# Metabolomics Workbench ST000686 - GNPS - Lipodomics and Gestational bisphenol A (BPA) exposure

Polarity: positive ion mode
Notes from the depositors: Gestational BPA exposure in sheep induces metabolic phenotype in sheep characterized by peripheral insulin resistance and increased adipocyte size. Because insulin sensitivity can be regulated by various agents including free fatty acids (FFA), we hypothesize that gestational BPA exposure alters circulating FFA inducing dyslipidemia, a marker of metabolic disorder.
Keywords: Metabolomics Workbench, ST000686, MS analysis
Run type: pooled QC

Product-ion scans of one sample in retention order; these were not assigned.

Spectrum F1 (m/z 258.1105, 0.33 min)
60.0819 10
71.0724 7
84.0448 7
86.0955 30
98.9820 10
104.1054 100
119.0471 6
124.9970 83
130.0470 4
166.0590 15
184.0697 35
223.0937 5
240.0923 4
241.0743 4
241.1006 4

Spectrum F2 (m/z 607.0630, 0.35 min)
110.0719 28
166.0606 30
175.1207 12
179.0381 20
223.1572 33
234.1225 27
251.1505 100
252.1573 18
301.1576 13
324.1454 29
338.0521 19
339.0475 14
340.0443 24
357.1289 13
359.1623 14
393.0555 12
438.2336 25
446.0519 14
473.5550 13
482.2326 11
547.2061 14
549.7975 14
550.2910 62
550.7983 34
589.1646 11
589.2977 37
598.3569 29
604.8701 15

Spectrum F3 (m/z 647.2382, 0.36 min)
188.0707 5
231.1152 5
269.0889 3
298.1073 4
299.1010 5
299.1372 8
313.1231 4
315.0986 5
315.1332 33
329.1457 9
331.1271 8
333.1106 8
341.1134 4
347.1610 11
424.1515 4
442.1618 3
443.1432 9
457.1706 4
529.2077 17
547.2122 7
574.1388 3
587.2153 13
597.2379 7
615.2483 24
629.2214 13
629.2537 5
630.2049 7
647.2344 100

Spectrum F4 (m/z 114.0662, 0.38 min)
86.0684 4
114.0641 100

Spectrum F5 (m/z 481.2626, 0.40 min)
136.9396 100
202.9684 6
218.9430 67
234.9164 17
284.9721 7
300.9467 61
316.9209 67
382.9503 13
398.9247 8
481.2584 7

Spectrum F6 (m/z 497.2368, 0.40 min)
136.9398 100
218.9431 59
234.9173 44
300.9469 26
316.9210 78
332.8949 17
398.9242 26
414.8978 6
497.2370 96

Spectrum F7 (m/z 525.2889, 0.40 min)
112.8965 12
114.8930 18
136.9389 19
138.9397 5
165.9658 12
218.9446 11
234.9145 7
262.9275 11
263.0444 7
270.8284 7
276.8990 5
278.8980 20
292.8781 14
294.8694 5
316.9206 11
329.0474 7
329.9716 9
344.9529 10
344.9918 9
345.9427 11
370.0256 4
426.9315 6
427.0623 13
427.1282 4
442.9052 20
443.9054 9
456.8805 4
525.2857 100

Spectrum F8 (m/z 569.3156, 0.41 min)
114.8926 6
136.9386 27
193.9958 15
218.9404 12
234.9142 14
236.9137 9
270.8265 7
291.0766 6
291.8949 12
291.9717 7
292.8742 7
307.0114 100
316.9176 19
317.9222 10
373.0662 12
373.9687 6
389.0147 18
469.1006 6
470.8902 9
471.0176 34
471.0554 9
471.0954 9
471.7962 10
471.8826 13
471.9626 12
486.9908 18
512.8711 6
569.3090 55

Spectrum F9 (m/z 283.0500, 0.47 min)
69.0728 1
102.9661 1
107.0855 1
114.9588 1
119.0500 7
119.0835 1
135.0802 1
139.0398 1
149.0985 1
153.0561 1
163.0748 2
173.0992 1
177.0900 1
181.0861 23
195.1389 1
219.0657 1
223.0959 11
265.1506 2
265.2160 2
283.0506 100

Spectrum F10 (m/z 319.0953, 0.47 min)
94.9296 9
136.9393 59
138.9379 100
160.8993 4
218.9425 20
220.9412 40
233.0363 5
236.9156 23
274.9114 10
319.0952 80

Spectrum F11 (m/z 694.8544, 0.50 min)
136.9404 34
176.8762 25
178.8815 19
283.0515 20
316.9183 55
318.9154 60
319.1285 17
332.8897 26
334.8688 18
340.8823 20
416.8614 44
425.1381 90
432.8380 25
438.8633 30
453.1719 72
455.1637 15
498.9016 48
499.0830 11
514.8600 66
531.0725 17
536.8338 61
579.5321 96
596.7819 47
596.8642 100
596.8973 26
597.0099 29
634.8171 39
694.8493 44

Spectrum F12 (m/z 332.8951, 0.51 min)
136.9404 100
176.8752 4
234.9172 68
235.0518 4
332.8942 9

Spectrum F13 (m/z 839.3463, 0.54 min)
425.1352 30
453.1669 100
839.3398 13

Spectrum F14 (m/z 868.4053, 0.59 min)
453.1678 100
454.1720 97

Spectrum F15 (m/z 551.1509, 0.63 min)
453.1657 100

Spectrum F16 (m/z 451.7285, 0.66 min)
121.1028 13
239.1495 27
415.3159 18
434.1448 6
435.1555 24
435.3057 24
437.1951 100

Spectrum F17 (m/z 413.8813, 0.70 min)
119.0855 100
120.0882 11
133.0644 15
134.0680 6
135.0785 5
263.1273 4
264.1281 4
277.1476 3
280.1227 8
281.1366 3
353.0345 3
354.0298 9
354.2023 3
396.2990 5
397.2035 10
397.2548 5
397.3046 10

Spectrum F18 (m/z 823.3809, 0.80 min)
409.1745 15
437.1934 100
823.3791 36

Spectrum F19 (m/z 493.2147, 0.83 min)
175.0143 5
275.0667 4
321.0281 5
331.1312 38
339.0386 6
369.1835 4
377.0912 15
387.1940 19
395.1033 36
433.1539 27
448.2124 3
451.1649 100
457.3668 6
475.3763 6
493.2134 92

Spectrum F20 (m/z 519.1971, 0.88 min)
416.2150 4
437.1943 100
459.1752 27
501.3939 4
502.2888 5
519.1963 16

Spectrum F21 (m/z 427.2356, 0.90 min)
59.0622 35
89.0608 2
95.0891 1
119.0848 21
133.0859 3
134.0888 2
177.1124 1
262.9824 5
283.1784 3
284.1790 8
293.2486 2
344.9851 7
345.2089 2
345.2378 3
363.3256 8
366.3070 2
367.0651 1
367.2194 1
367.2666 1
367.3249 2
373.3083 3
390.9810 1
391.2939 1
391.3221 5
409.2819 2
409.3284 7
410.3179 16
427.2361 100

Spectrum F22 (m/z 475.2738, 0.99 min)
59.0632 29
88.1122 18
119.0851 47
120.0892 21
133.1000 11
135.0810 16
161.1304 16
162.1338 20
251.0462 13
263.1284 20
264.1307 21
307.1086 10
317.2099 12
363.1718 16
393.1776 19
393.1948 16
411.3193 10
414.9625 10
415.3537 10
416.2190 10
419.2344 32
432.9565 14
439.3612 30
440.2550 55
457.2746 16
457.3287 10
457.3731 10
458.2638 100

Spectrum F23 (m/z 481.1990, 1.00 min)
133.0642 60
157.0995 35
173.1007 30
175.1165 12
185.0959 32
203.1066 39
225.0876 9
269.1910 10
421.1358 28
421.1660 79
421.1920 37
421.2240 49
425.1124 100
449.2840 19
463.2176 26
463.2868 52
463.3613 58

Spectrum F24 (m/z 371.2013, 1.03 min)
57.0727 3
59.0623 28
129.0559 15
145.1015 5
147.0637 4
157.0982 4
175.0158 44
185.1309 10
203.1403 6
221.1559 5
229.0641 3
231.0790 6
259.0735 11
259.1920 4
268.2643 7
315.1348 99
371.1973 100

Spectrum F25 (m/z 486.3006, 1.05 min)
71.0730 1
74.0987 1
88.0774 1
88.1118 31
119.0846 1
121.0652 3
151.1103 1
173.1298 12
184.0685 2
195.1454 2
283.1708 11
329.2027 4
383.2974 2
391.3452 3
397.3479 5
405.3633 3
415.3628 14
433.3707 14
468.3761 1
469.2622 10
469.3036 5
469.3572 5
469.3786 15
486.2965 100

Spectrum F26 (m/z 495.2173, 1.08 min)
86.0964 1
104.1071 2
119.0835 1
124.9991 2
184.0726 30
185.0762 8
389.3424 4
417.3363 2
435.1536 3
477.3189 5
477.3921 2
495.2149 100

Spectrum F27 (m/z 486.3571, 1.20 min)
88.1124 55
135.0922 2
309.2482 3
319.1910 2
399.2501 3
405.3750 5
415.3552 26
433.3564 2
433.3742 13
441.2251 3
441.2518 3
451.2916 6
451.3740 14
468.3901 2
469.3867 19
486.3540 100

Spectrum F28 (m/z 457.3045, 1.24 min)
59.0624 20
69.0718 2
119.0885 7
131.0844 2
133.1007 14
156.1378 12
157.1397 2
161.1315 19
277.1829 4
283.1666 4
337.2087 13
355.2231 4
397.2318 5
398.1994 4
399.2582 10
404.3233 2
421.3322 1
439.3184 6
439.3617 3
457.2981 100

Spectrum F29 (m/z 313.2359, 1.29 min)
91.0548 67
97.1001 4
119.0848 9
149.0229 100
205.0865 18
277.2545 4
279.1794 7
281.2131 12
313.2354 47

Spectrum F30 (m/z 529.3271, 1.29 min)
59.0624 7
59.0722 1
89.0619 1
104.1071 2
125.0037 2
133.0862 2
184.0727 7
231.1466 2
311.2545 2
388.2974 1
390.3413 1
436.7745 7
470.2086 11
470.2228 1
483.2553 4
512.4064 2
516.3082 12
529.3286 100

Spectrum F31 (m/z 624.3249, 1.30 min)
104.1074 27
105.1102 5
146.9808 4
203.0074 3
461.2043 31
483.2495 43
503.1896 4
507.2490 9
521.2092 6
542.3220 100
564.3016 9
566.3209 14
624.3200 87

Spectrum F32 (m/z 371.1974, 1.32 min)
55.0584 1
57.0713 1
59.0620 1
71.0536 1
73.0464 1
83.0491 1
101.0582 1
111.0431 2
119.0814 1
129.0550 7
147.0661 2
147.0816 4
147.1166 1
159.0204 21
165.0283 1
173.0343 1
185.1332 1
215.0829 12
251.0506 1
259.1904 1
266.9984 2
285.0104 1
329.2651 1
355.1050 1
371.1986 100

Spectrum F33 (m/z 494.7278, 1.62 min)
104.1055 9
125.0000 9
177.1078 4
184.0735 100
311.2686 20
313.2039 10
434.3693 6
450.2019 24
458.3734 18
459.3876 24
476.3865 49
477.3972 6
478.3361 65

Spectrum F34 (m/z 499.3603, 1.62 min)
86.0983 6
104.1075 29
105.1111 14
106.1124 5
124.9997 10
184.0735 100
185.0764 58
186.0777 95
187.0811 18
314.2797 6
316.2827 5
479.3332 9
481.3413 79
496.3475 6
497.7432 7

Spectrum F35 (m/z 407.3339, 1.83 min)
71.0893 3
133.0849 13
149.0248 9
155.0107 3
177.1118 5
184.0739 5
239.1478 62
263.2393 6
295.1952 9
325.2129 100
347.1852 14
347.2061 7
347.2591 15
371.2945 21
389.3084 22
407.3375 52

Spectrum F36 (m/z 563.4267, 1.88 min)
283.1886 2
339.2508 32
504.2414 2
561.6223 1
563.4290 100

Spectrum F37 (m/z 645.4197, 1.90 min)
104.1061 13
133.0855 6
365.1510 10
372.2238 3
459.2775 11
462.3337 15
485.2606 15
501.2379 19
542.2023 4
544.3415 100
560.3105 75
567.3851 33
585.2773 4
586.2781 4
586.3214 33
613.4446 68

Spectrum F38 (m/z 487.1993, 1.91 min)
157.0611 1
219.0544 15
275.1396 1
353.1275 8
427.3089 3
428.2818 1
443.3282 2
469.4006 2
487.2001 100

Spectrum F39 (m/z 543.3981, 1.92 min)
280.9988 2
325.2140 2
483.2066 4
483.2539 1
483.2768 1
484.2507 4
485.2672 17
487.1650 8
507.4397 1
525.3936 1
525.4428 2
543.4028 100

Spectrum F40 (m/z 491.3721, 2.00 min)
119.0848 2
147.0216 2
165.0325 5
183.0424 6
211.1297 19
229.0014 26
239.1532 2
267.0436 3
271.1441 3
279.2418 2
291.2196 2
303.2297 9
323.1070 3
349.2335 2
379.1022 9
379.1682 4
385.3536 2
403.3539 2
413.3391 6
431.3042 2
431.3542 17
435.1710 43
435.2313 5
491.3727 100

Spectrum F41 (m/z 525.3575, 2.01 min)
104.1073 13
105.1149 17
106.1120 8
184.0733 100
185.0783 39
186.0763 27
259.1188 10
303.2315 7
327.2003 47
421.2175 13
422.2108 4
447.3879 7
489.4249 22
504.3392 14
507.3547 60
507.3785 5
507.4008 9
507.4421 9
518.3292 19

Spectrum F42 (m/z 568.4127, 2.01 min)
104.1067 6
184.0730 20
492.3427 8
509.2654 8
510.3575 100
527.2474 3
531.3898 14
568.4128 17

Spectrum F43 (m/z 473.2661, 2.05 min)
59.0633 8
59.0728 3
133.0862 1
146.9819 8
327.2946 2
473.2649 100

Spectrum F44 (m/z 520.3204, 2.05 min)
83.0489 3
104.1076 32
125.0010 4
146.9835 3
184.0721 71
257.0561 9
313.1209 36
315.2834 3
337.2749 5
369.1887 5
433.1655 5
447.1955 38
460.2483 9
461.2362 8
461.2510 48
490.7317 5
502.3351 23
502.3955 9
503.2563 100
503.4121 4

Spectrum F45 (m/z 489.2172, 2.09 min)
147.0201 20
175.0148 4
241.0627 3
321.0295 46
377.0927 100
433.1549 40
489.2175 55

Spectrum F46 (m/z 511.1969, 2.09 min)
86.0968 3
104.1075 24
105.1105 6
124.9998 6
184.0736 100
185.0768 28
328.2942 5
455.1374 19
493.3504 44
511.2000 33

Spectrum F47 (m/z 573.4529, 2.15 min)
129.0736 1
235.0626 2
261.0406 2
279.2273 2
317.1762 2
353.2468 1
411.3238 2
423.3216 2
430.1641 2
453.1834 41
457.1432 10
459.3473 4
471.1438 2
471.1950 30
491.3131 3
513.2040 3
513.2344 12
513.3286 12
531.1685 2
531.3360 3
532.1718 34
537.4249 8
555.4412 13
555.4744 2
573.4484 100

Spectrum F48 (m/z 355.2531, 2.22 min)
295.1944 100
313.2050 52
331.2161 8

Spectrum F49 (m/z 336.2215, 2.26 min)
295.1942 100
313.2054 70
331.2178 12

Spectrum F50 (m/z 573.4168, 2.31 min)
59.0641 3
83.0856 1
261.0374 5
279.0524 3
279.2315 2
283.2605 2
293.2025 5
331.2655 1
401.3417 2
453.1829 49
459.3459 4
471.1933 35
495.3401 3
513.2477 4
513.2749 3
513.3268 17
537.4241 2
537.4380 4
546.3531 2
555.4373 16
555.4593 3
556.4553 3
573.4178 100

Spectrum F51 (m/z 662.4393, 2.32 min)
119.0842 1
124.9990 1
132.1379 2
184.0736 23
487.2795 5
521.3850 1
546.3534 6
602.2775 5
662.4393 100
